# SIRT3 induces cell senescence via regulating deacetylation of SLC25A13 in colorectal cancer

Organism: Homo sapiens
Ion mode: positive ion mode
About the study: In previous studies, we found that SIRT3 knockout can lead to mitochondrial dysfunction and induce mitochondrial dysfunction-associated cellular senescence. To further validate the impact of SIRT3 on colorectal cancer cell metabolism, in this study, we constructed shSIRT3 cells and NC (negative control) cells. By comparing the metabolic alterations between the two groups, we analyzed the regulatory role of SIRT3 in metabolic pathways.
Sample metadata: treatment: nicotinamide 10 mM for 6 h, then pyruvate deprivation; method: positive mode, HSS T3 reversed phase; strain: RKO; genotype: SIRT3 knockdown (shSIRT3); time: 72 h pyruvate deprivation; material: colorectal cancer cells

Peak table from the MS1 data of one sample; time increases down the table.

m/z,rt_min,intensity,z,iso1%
140.0699,5.17,7.3e5,-,-
187.0956,5.19,2.9e5,-,-
84.0836,5.28,2.8e5,-,-
97.0077,5.31,3.8e5,-,-
199.9869,5.31,3.5e5,-,-
141.9580,5.32,3.6e6,-,-
314.1216,5.32,1.0e6,1,17
238.0922,5.38,3.2e5,-,-
202.0700,5.38,3.1e5,-,-
221.0910,5.38,2.7e5,-,-
243.9764,5.40,3.1e5,-,-
154.0855,5.41,4.9e5,-,-
348.0685,5.44,6.6e5,-,-
220.0805,5.44,6.3e5,-,-
95.0856,5.47,1.3e6,-,-
190.1065,5.47,4.0e5,-,-
81.0450,5.47,2.8e5,-,-
276.1427,5.55,3.7e5,-,-
294.1531,5.58,1.2e6,1,18
359.5184,5.61,2.6e5,-,-
124.0389,5.62,2.0e6,-,-
140.0699,5.62,7.0e5,-,-
542.0656,5.62,2.9e5,-,-
359.0154,5.67,5.0e5,-,-
664.1127,5.68,1.4e6,1,22
362.1536,5.70,3.6e5,-,-
95.0605,5.77,3.5e5,-,-
152.0560,5.79,3.4e6,-,-
113.0959,5.79,4.1e5,-,-
101.0345,5.79,3.6e5,-,-
88.0233,5.79,3.3e5,-,-
87.0806,5.80,2.8e6,-,-
115.0750,5.80,5.2e5,-,-
158.9606,5.82,4.3e6,-,-
349.0524,5.82,4.5e5,-,-
162.0576,5.83,2.9e5,-,-
79.0182,5.86,5.1e5,-,-
204.1221,5.88,8.5e5,-,-
196.0019,5.89,5.5e5,-,-
256.2621,5.89,4.1e5,-,-
90.9478,5.91,3.3e6,-,-
216.0856,5.94,4.4e5,-,-
88.0233,5.94,3.0e5,-,-
87.0806,5.95,2.9e6,-,-
275.5657,5.95,1.1e6,-,-
667.0731,5.95,6.3e5,-,-
315.0790,5.95,4.4e5,-,-
84.0784,5.95,3.4e5,-,-
538.1246,5.95,3.2e5,-,-
299.0702,5.95,3.0e5,-,-
307.1003,5.97,1.8e6,-,-
326.0549,5.97,7.6e5,2,27
336.0385,5.97,3.2e5,-,-
613.2067,5.97,3.1e5,-,-
307.1207,5.97,2.7e5,-,-
339.0549,5.98,6.1e5,-,-
307.5644,5.98,3.5e5,-,-
84.0432,5.98,3.3e5,-,-
333.5370,6.00,2.1e6,2,66
311.5423,6.00,1.1e6,-,-
298.5684,6.00,8.3e5,-,-
84.9599,6.00,7.7e5,-,-
269.5656,6.00,4.1e5,-,-
276.0676,6.00,3.9e5,-,-
242.5609,6.00,2.9e5,-,-
484.1142,6.01,2.0e6,1,20
639.6115,6.01,7.4e5,2,56
76.7697,6.01,5.1e5,-,-
177.0315,6.01,3.5e5,-,-
188.1272,6.01,3.2e5,-,-
355.0721,6.01,3.1e5,-,-
307.0672,6.03,1.8e6,-,-
666.0664,6.03,7.7e5,-,-
306.9066,6.03,4.6e5,-,-
88.0233,6.03,3.5e5,-,-
162.0211,6.03,3.4e5,-,-
702.0429,6.03,2.9e5,-,-
264.1427,6.04,3.5e6,1,13
246.1323,6.04,9.1e5,-,-
307.0578,6.04,8.1e5,-,-
102.0549,6.06,3.3e6,-,-
364.0631,6.06,1.2e6,-,-
335.0408,6.07,5.8e5,-,-
311.1222,6.07,2.6e5,-,-
635.1373,6.10,5.5e5,-,-
351.5257,6.10,5.4e5,-,-
115.0387,6.12,1.8e6,-,-
298.1128,6.13,7.8e5,-,-
172.0960,6.16,5.1e5,-,-
115.0750,6.31,5.6e5,-,-
124.0389,6.33,1.7e6,-,-
100.0393,6.33,1.1e6,-,-
118.0860,6.34,3.1e6,-,-
125.9606,6.34,1.6e6,-,-
187.0956,6.34,2.7e5,-,-
115.0387,6.36,2.0e6,-,-
269.2096,6.36,3.5e5,-,-
102.0549,6.43,3.4e6,-,-
115.0387,6.43,2.4e6,-,-
88.0759,6.43,2.0e6,-,-
121.1220,6.43,1.5e6,-,-
98.0965,6.43,1.2e6,-,-
91.0575,6.43,1.2e6,-,-
76.0396,6.43,7.2e5,-,-
153.1267,6.43,7.0e5,-,-
103.1117,6.43,4.8e5,-,-
97.0648,6.55,8.1e5,-,-
103.0946,6.58,2.9e5,-,-
95.0856,6.60,1.3e6,-,-
391.2820,6.60,5.0e5,-,-
102.0994,6.60,5.0e5,-,-
84.0784,6.63,3.4e5,-,-
115.0387,6.64,4.6e6,-,-
177.9914,6.67,6.8e5,-,-
153.0651,6.67,3.0e5,-,-
372.0991,6.69,2.6e5,-,-
87.0443,6.70,1.9e6,-,-
116.0421,6.70,3.5e5,-,-
153.0532,6.72,8.1e5,-,-
137.1319,6.78,3.3e6,1,13
101.0597,6.78,1.8e6,-,-
82.0735,6.79,5.6e5,-,-
129.1269,6.79,5.3e5,-,-
153.0400,6.79,3.5e5,-,-
164.0334,6.79,3.4e5,-,-
162.0753,6.79,3.1e5,-,-
541.1973,6.79,2.9e5,-,-
112.0503,6.81,2.8e6,1,5
258.1071,6.81,1.9e6,1,14
115.0750,6.81,5.1e5,-,-
139.0747,6.81,4.1e5,-,-
84.0836,6.81,3.4e5,-,-
220.0628,6.81,3.3e5,-,-
88.0233,6.88,3.0e5,-,-
107.9503,6.89,2.0e6,-,-
201.5664,6.92,4.5e5,-,-
117.0907,6.94,1.1e6,-,-
170.5660,6.94,4.0e5,-,-
193.5691,6.95,1.2e6,2,15
386.1305,6.95,5.3e5,-,-
136.0612,6.98,2.6e6,-,-
401.1215,6.98,8.6e5,-,-
385.1267,7.00,3.0e6,-,-
192.0593,7.00,6.9e5,2,20
300.0744,7.00,3.4e5,-,-
201.0645,7.01,3.2e6,-,-
115.0387,7.01,2.1e6,-,-
284.0801,7.01,3.8e5,-,-
170.0645,7.03,2.7e6,2,18
323.0621,7.03,3.9e5,-,-
194.0651,7.06,3.4e5,-,-
139.0383,7.07,7.0e5,-,-
91.0391,7.09,8.9e5,-,-
223.0625,7.10,1.5e6,-,-
359.1049,7.13,3.0e5,-,-
99.0441,7.19,2.6e6,-,-
81.0338,7.19,9.8e5,-,-
199.1683,7.21,1.6e6,-,-
188.1272,7.21,5.3e5,-,-
198.0752,7.22,3.2e5,-,-
151.1110,7.22,3.1e5,-,-
117.0543,7.24,1.2e6,-,-
229.0808,7.24,4.3e5,-,-
327.9970,7.24,3.6e5,-,-
151.0607,7.26,3.2e6,-,-
239.1013,7.27,3.9e5,-,-
200.9714,7.29,4.7e6,1,4
223.9872,7.29,3.6e6,-,-
118.9423,7.29,2.9e6,-,-
131.9737,7.29,2.5e6,-,-
251.0625,7.29,2.3e6,1,13
136.9526,7.29,1.9e6,-,-
130.9659,7.29,1.5e6,-,-
108.9581,7.29,1.3e6,-,-
139.9626,7.29,1.3e6,-,-
115.0364,7.29,1.0e6,-,-
155.9739,7.29,1.0e6,-,-
180.9889,7.29,9.3e5,-,-
192.9785,7.29,9.0e5,-,-
157.9731,7.29,8.4e5,-,-
97.9688,7.29,7.8e5,-,-
111.9682,7.29,6.8e5,-,-
172.9766,7.29,6.6e5,-,-
149.9396,7.29,6.1e5,-,-
88.9525,7.29,5.2e5,-,-
128.0188,7.29,5.0e5,-,-
329.0042,7.29,4.7e5,-,-
177.9554,7.29,4.5e5,-,-
140.9610,7.29,4.3e5,-,-
131.9293,7.29,4.2e5,-,-
105.0032,7.29,2.9e5,-,-
148.9763,7.30,1.8e6,-,-
186.9801,7.30,1.2e6,-,-
173.0427,7.30,3.3e5,-,-
113.0594,7.32,6.3e5,-,-
115.0750,7.33,4.7e5,-,-
212.1270,7.35,3.6e5,-,-
244.0803,7.36,2.3e6,1,14
204.1221,7.36,7.5e5,-,-
171.9921,7.36,5.9e5,-,-
278.0855,7.38,9.0e5,-,-
140.9950,7.38,2.7e5,-,-
257.2461,7.39,3.5e5,-,-
119.0852,7.41,6.7e5,-,-
161.9688,7.41,6.6e5,-,-
139.0383,7.44,5.1e5,-,-
88.0840,7.45,2.7e5,-,-
184.9847,7.47,2.9e6,-,-
107.0490,7.47,2.2e6,1,9
103.0753,7.47,1.8e6,-,-
116.9716,7.48,1.5e6,-,-
118.9670,7.48,6.3e5,-,-
115.0749,7.50,4.7e5,-,-
114.9560,7.50,4.5e5,-,-
220.0381,7.50,3.4e5,-,-
200.9713,7.51,2.5e6,-,-
223.9872,7.51,2.1e6,-,-
100.0838,7.51,9.2e5,-,-
155.9738,7.51,5.5e5,-,-
140.9506,7.51,3.4e5,-,-
142.9613,7.51,3.3e5,-,-
163.9642,7.51,3.1e5,-,-
182.0901,7.51,2.9e5,-,-
104.1069,7.53,2.7e6,-,-
89.9400,7.53,7.4e5,-,-
137.0703,7.53,5.2e5,-,-
265.1104,7.54,6.0e5,-,-
97.1012,7.56,9.5e5,-,-
143.9583,7.56,6.0e5,-,-
371.0992,7.57,8.5e5,-,-
297.0808,7.57,5.4e5,-,-
165.0903,7.57,2.7e5,-,-
161.0953,7.59,2.6e5,-,-
98.9842,7.60,2.9e6,-,-
115.0750,7.60,5.4e5,-,-
148.0597,7.62,8.8e5,-,-
116.1067,7.66,7.7e5,-,-
113.0595,7.68,7.7e5,-,-
369.3495,7.68,3.7e5,-,-
135.1162,7.68,2.6e5,-,-
195.0643,7.69,7.0e5,-,-
154.0492,7.69,3.9e5,-,-
125.0957,7.71,4.7e5,-,-
132.0762,7.72,1.4e6,-,-
175.9758,7.72,6.2e5,-,-
135.9448,7.74,3.6e6,-,-
380.1101,7.74,3.4e6,1,14
114.0660,7.74,3.0e6,-,-
116.0703,7.74,2.5e6,-,-
143.0808,7.75,5.8e5,-,-
83.0858,7.77,9.1e5,-,-
215.1631,7.77,2.6e5,-,-
223.9872,7.78,9.0e5,-,-
414.0851,7.78,4.0e5,-,-
310.1119,7.78,2.7e5,-,-
87.0806,7.81,3.5e6,-,-
160.1073,7.83,2.6e6,-,-
85.0650,7.83,1.8e6,-,-
413.5868,7.84,6.6e5,-,-
115.0750,7.84,5.2e5,-,-
146.9606,7.86,1.1e6,-,-
331.2825,7.86,3.8e5,-,-
111.1167,7.87,1.0e6,-,-
219.1733,7.90,4.6e5,-,-
221.1525,7.92,6.4e5,-,-
139.0383,7.93,5.7e5,-,-
204.9658,7.93,3.5e5,-,-
201.0073,7.95,2.8e6,1,6
156.9653,7.95,4.6e5,-,-
128.9503,7.96,3.2e6,-,-
79.0545,7.96,1.5e6,-,-
219.0177,7.96,8.9e5,-,-
142.0969,7.96,8.4e5,-,-
115.0749,7.96,5.5e5,-,-
185.9838,7.96,4.8e5,-,-
203.9705,7.96,3.5e5,-,-
84.0838,7.96,3.5e5,-,-
186.9553,7.98,2.5e6,-,-
176.9710,7.98,1.4e6,-,-
163.9394,7.98,1.3e6,-,-
181.9499,7.98,5.9e5,-,-
105.0698,7.98,5.4e5,-,-
205.9862,7.98,3.5e5,-,-
85.0511,7.98,3.2e5,-,-
104.0341,7.99,2.7e5,-,-
307.0815,8.02,4.4e6,-,-
278.6112,8.02,4.0e6,-,-
85.0844,8.02,3.5e6,-,-
485.2325,8.02,3.4e6,-,-
520.1871,8.02,3.2e6,-,-
222.1113,8.02,2.9e6,-,-
413.0852,8.02,2.8e6,-,-
355.0918,8.02,2.7e6,-,-
364.1150,8.02,2.4e6,-,-
249.1330,8.02,2.4e6,-,-
238.0825,8.02,2.4e6,-,-
119.0349,8.02,2.3e6,-,-
267.1434,8.02,2.3e6,-,-
371.6022,8.02,2.2e6,2,27
325.4208,8.02,1.8e6,-,-
388.1073,8.02,1.7e6,-,-
348.0684,8.02,1.6e6,-,-
133.0488,8.02,1.5e6,-,-
306.7455,8.02,1.5e6,-,-
314.0895,8.02,1.5e6,-,-
182.0803,8.02,1.5e6,-,-
233.0500,8.02,1.4e6,-,-
745.1966,8.02,1.4e6,-,-
330.0580,8.02,1.3e6,-,-
335.0940,8.02,1.3e6,-,-
291.0681,8.02,1.1e6,-,-
128.0449,8.02,1.0e6,-,-
466.1099,8.02,7.5e5,-,-
364.0967,8.02,7.0e5,-,-
601.2416,8.02,6.9e5,-,-
336.0838,8.02,6.8e5,-,-
334.0867,8.02,6.5e5,-,-
181.0841,8.02,6.1e5,-,-
244.0804,8.02,5.8e5,-,-
155.0808,8.02,5.7e5,-,-
135.0434,8.02,5.5e5,-,-
472.2376,8.04,4.6e6,-,-
553.1603,8.04,4.4e6,-,-
356.1179,8.04,4.1e6,-,-
364.0630,8.04,3.3e6,-,-
362.0995,8.04,3.3e6,-,-
270.1433,8.04,2.9e6,-,-
253.0915,8.04,2.9e6,-,-
262.1636,8.04,2.2e6,-,-
270.0834,8.04,1.9e6,-,-
340.1415,8.04,1.8e6,-,-
378.0788,8.04,1.4e6,-,-
593.2441,8.04,1.3e6,2,57
342.1641,8.04,1.2e6,-,-
499.1134,8.04,1.2e6,-,-
349.0524,8.04,1.2e6,-,-
731.2792,8.04,1.1e6,-,-
401.2120,8.04,9.9e5,-,-
264.1430,8.04,9.9e5,-,-
341.1799,8.04,9.8e5,-,-
108.0806,8.04,9.8e5,-,-
371.1900,8.04,9.7e5,-,-
321.6623,8.04,9.4e5,-,-
440.2115,8.04,9.4e5,-,-
465.0933,8.04,9.3e5,-,-
213.1223,8.04,9.0e5,-,-
777.1580,8.04,8.3e5,-,-
329.1802,8.04,8.2e5,-,-
469.1028,8.04,7.3e5,-,-
384.0871,8.04,7.1e5,-,-
361.1694,8.04,2.9e5,-,-
132.1014,8.05,3.3e6,-,-
556.1524,8.05,2.2e6,-,-
566.1921,8.05,1.9e6,-,-
667.1659,8.05,1.6e6,-,-
243.1328,8.05,1.4e6,-,-
207.6382,8.05,1.2e6,-,-
151.0958,8.05,1.2e6,-,-
296.1224,8.05,9.9e5,-,-
215.1380,8.05,9.5e5,-,-
373.2060,8.05,9.1e5,-,-
253.1171,8.05,8.6e5,-,-
375.1854,8.05,8.4e5,-,-
173.0782,8.05,8.2e5,-,-
330.1642,8.05,7.6e5,-,-
398.0665,8.05,7.2e5,-,-
433.1365,8.05,5.9e5,-,-
122.0961,8.07,4.5e6,-,-
272.1590,8.07,3.6e6,-,-
493.1053,8.07,3.1e6,-,-
485.3563,8.07,2.7e6,-,-
297.1066,8.07,2.6e6,-,-
172.0596,8.07,2.6e6,-,-
568.1354,8.07,2.4e6,-,-
533.1524,8.07,2.2e6,-,-
267.1261,8.07,1.9e6,-,-
276.0999,8.07,1.8e6,-,-
368.1434,8.07,1.6e6,-,-
220.0628,8.07,1.4e6,-,-
241.0734,8.07,1.4e6,-,-
367.1959,8.07,1.0e6,-,-
480.1199,8.07,8.6e5,-,-
216.0858,8.07,7.5e5,-,-
247.1639,8.07,7.2e5,-,-
348.1749,8.07,6.5e5,-,-
387.1855,8.07,5.3e5,-,-
438.1152,8.07,4.8e5,-,-
391.2817,8.07,4.5e5,-,-
229.1171,8.07,4.1e5,-,-
434.1205,8.08,4.2e6,-,-
378.1308,8.08,3.8e6,-,-
664.1683,8.08,2.7e6,-,-
261.1432,8.08,2.1e6,-,-
286.5999,8.08,1.9e6,-,-
288.6187,8.08,1.8e6,-,-
563.5518,8.08,9.9e5,-,-
367.1478,8.08,7.6e5,-,-
408.1040,8.08,7.2e5,-,-
271.1385,8.08,7.2e5,-,-
316.1850,8.08,6.6e5,-,-
